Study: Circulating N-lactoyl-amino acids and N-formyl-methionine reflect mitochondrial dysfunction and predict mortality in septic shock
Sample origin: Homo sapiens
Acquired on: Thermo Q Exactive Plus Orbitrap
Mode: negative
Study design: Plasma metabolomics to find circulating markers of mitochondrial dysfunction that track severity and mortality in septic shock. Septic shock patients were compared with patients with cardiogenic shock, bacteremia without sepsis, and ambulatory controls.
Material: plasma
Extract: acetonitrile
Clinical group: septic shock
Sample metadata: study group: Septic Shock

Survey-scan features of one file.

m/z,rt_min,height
300.140,5.06,3.8e6
177.040,5.06,3.2e6
175.072,5.06,3.1e6
111.020,5.06,1.4e6
360.131,5.06,1.2e6
351.141,5.06,1.2e6
171.077,5.06,1.2e6
132.067,5.06,1.2e6
451.147,5.06,1.1e6
181.072,5.08,4.9e7
217.048,5.08,1.1e7
269.088,5.08,1.1e6
215.033,5.10,1.9e8
221.053,5.10,8.9e7
92.035,5.10,3.0e7
223.050,5.10,3.0e7
105.038,5.10,1.2e7
220.050,5.10,5.7e6
90.019,5.10,3.7e6
95.014,5.10,3.0e6
125.024,5.10,2.0e6
222.047,5.10,1.9e6
312.094,5.10,1.2e6
132.030,5.12,4.0e7
114.020,5.12,5.4e6
250.072,5.12,2.4e6
237.091,5.12,2.0e6
319.115,5.14,8.8e6
139.051,5.14,6.3e6
325.135,5.14,4.4e6
89.043,5.14,4.0e6
196.073,5.14,1.5e6
101.025,5.16,3.7e7
149.045,5.16,1.8e7
155.046,5.16,1.2e7
87.009,5.16,9.9e6
197.082,5.16,5.1e6
416.112,5.16,3.9e6
173.057,5.16,2.8e6
73.030,5.16,1.3e6
202.120,5.16,1.2e6
179.056,5.18,1.4e8
185.076,5.18,6.7e7
113.024,5.18,5.2e7
92.035,5.18,3.7e7
71.014,5.18,3.7e7
119.035,5.18,3.1e7
161.046,5.18,2.9e7
118.041,5.18,2.5e7
143.035,5.18,2.3e7
74.024,5.18,2.2e7
239.077,5.18,1.8e7
105.038,5.18,1.6e7
167.066,5.18,1.4e7
123.048,5.18,1.4e7
149.055,5.18,1.1e7
131.035,5.18,1.0e7
245.097,5.18,8.5e6
85.030,5.18,7.6e6
222.062,5.18,6.9e6
90.019,5.18,4.7e6
136.052,5.18,4.4e6
184.073,5.18,4.3e6
95.014,5.18,4.1e6
430.033,5.18,4.1e6
228.082,5.18,3.6e6
154.062,5.18,2.8e6
75.009,5.18,2.6e6
125.024,5.18,2.5e6
100.031,5.18,2.0e6
83.014,5.18,2.0e6
310.097,5.18,1.9e6
315.093,5.18,1.5e6
117.038,5.18,1.4e6
135.030,5.20,1.5e8
245.078,5.20,1.7e7
72.993,5.20,8.5e6
359.120,5.20,4.9e6
365.140,5.20,4.8e6
334.097,5.20,3.8e6
439.161,5.20,2.2e6
368.049,5.20,2.1e6
425.142,5.20,2.1e6
271.067,5.20,1.4e6
91.004,5.20,1.2e6
371.160,5.20,1.2e6
117.019,5.20,1.2e6
89.025,5.22,7.5e7
367.105,5.22,7.8e6
373.125,5.22,7.4e6
253.057,5.22,3.1e6
324.073,5.22,2.8e6
414.096,5.22,2.5e6
366.109,5.22,2.2e6
221.066,5.22,1.7e6
424.129,5.22,1.6e6
244.065,5.22,1.5e6
259.077,5.22,1.5e6
379.146,5.22,1.5e6
372.130,5.22,1.5e6
116.929,5.22,1.4e6
217.108,5.22,1.2e6
102.056,5.24,2.9e6
432.107,5.24,1.4e6
218.033,5.26,4.5e6
256.991,5.26,1.6e6
217.036,5.26,1.6e6
275.054,5.26,1.2e6
278.070,5.26,1.2e6
267.110,5.28,3.7e6
278.125,5.28,2.2e6
329.088,5.28,1.6e6
284.145,5.28,1.0e6
167.021,5.30,9.4e7
335.050,5.30,2.2e7
182.032,5.30,1.4e7
166.013,5.30,4.8e6
165.005,5.30,4.7e6
183.016,5.30,3.0e6
357.032,5.30,2.3e6
139.026,5.30,1.9e6
136.034,5.30,1.7e6
168.018,5.30,1.3e6
323.079,5.32,3.0e6
315.042,5.32,1.8e6
303.058,5.32,1.6e6
329.099,5.32,1.3e6
165.040,5.34,5.5e6
89.025,5.36,8.4e6
149.046,5.38,8.6e6
253.057,5.38,1.1e6
105.038,5.42,1.3e6
137.996,5.42,1.2e6
181.072,5.44,2.3e6
142.975,5.46,3.3e6
392.880,5.46,1.1e6
548.899,5.48,5.9e6
310.935,5.48,4.9e6
408.911,5.48,3.8e6
91.050,5.48,1.9e6
686.811,5.48,1.2e6
156.991,5.49,3.3e8
352.945,5.49,3.4e7
254.968,5.49,1.7e7
450.922,5.49,1.7e7
88.041,5.49,8.9e6
139.976,5.49,6.5e6
646.876,5.49,2.3e6
506.888,5.49,1.8e6
130.051,5.51,1.4e6
482.959,5.53,2.6e6
156.996,5.53,1.8e6
479.948,5.53,1.8e6
283.995,5.53,1.6e6
580.936,5.53,1.2e6
91.051,5.55,6.8e7
88.041,5.55,4.6e7
189.028,5.55,4.6e7
186.017,5.55,3.1e7
218.054,5.55,1.5e7
221.064,5.55,1.0e7
215.044,5.55,4.9e6
384.982,5.55,4.5e6
381.972,5.55,3.4e6
287.005,5.55,2.1e6
414.008,5.55,1.1e6
156.986,5.57,1.6e6
228.039,5.59,4.2e6
130.062,5.59,3.3e6
231.058,5.59,1.3e6
91.059,5.59,1.2e6
114.980,5.63,2.7e6
158.970,5.63,2.1e6
294.903,5.63,1.6e6
216.028,5.65,6.5e6
89.025,5.65,4.7e6
113.024,5.65,2.2e6
101.025,5.65,2.2e6
137.996,5.65,1.7e6
173.093,5.65,1.4e6
119.017,5.65,1.3e6
248.065,5.65,1.2e6
165.040,5.67,8.5e6
275.065,5.67,3.5e6
229.175,5.67,3.4e6
152.120,5.67,1.5e6
220.119,5.67,1.1e6
118.051,5.69,4.6e7
195.051,5.69,1.4e7
298.114,5.69,4.8e6
135.030,5.69,2.6e6
304.135,5.69,2.0e6
83.025,5.69,1.3e6
145.014,5.69,1.2e6
193.035,5.69,1.1e6
127.051,5.71,6.6e6
315.042,5.71,2.2e6
200.054,5.73,1.3e7
99.007,5.73,9.3e6
238.994,5.73,2.7e6
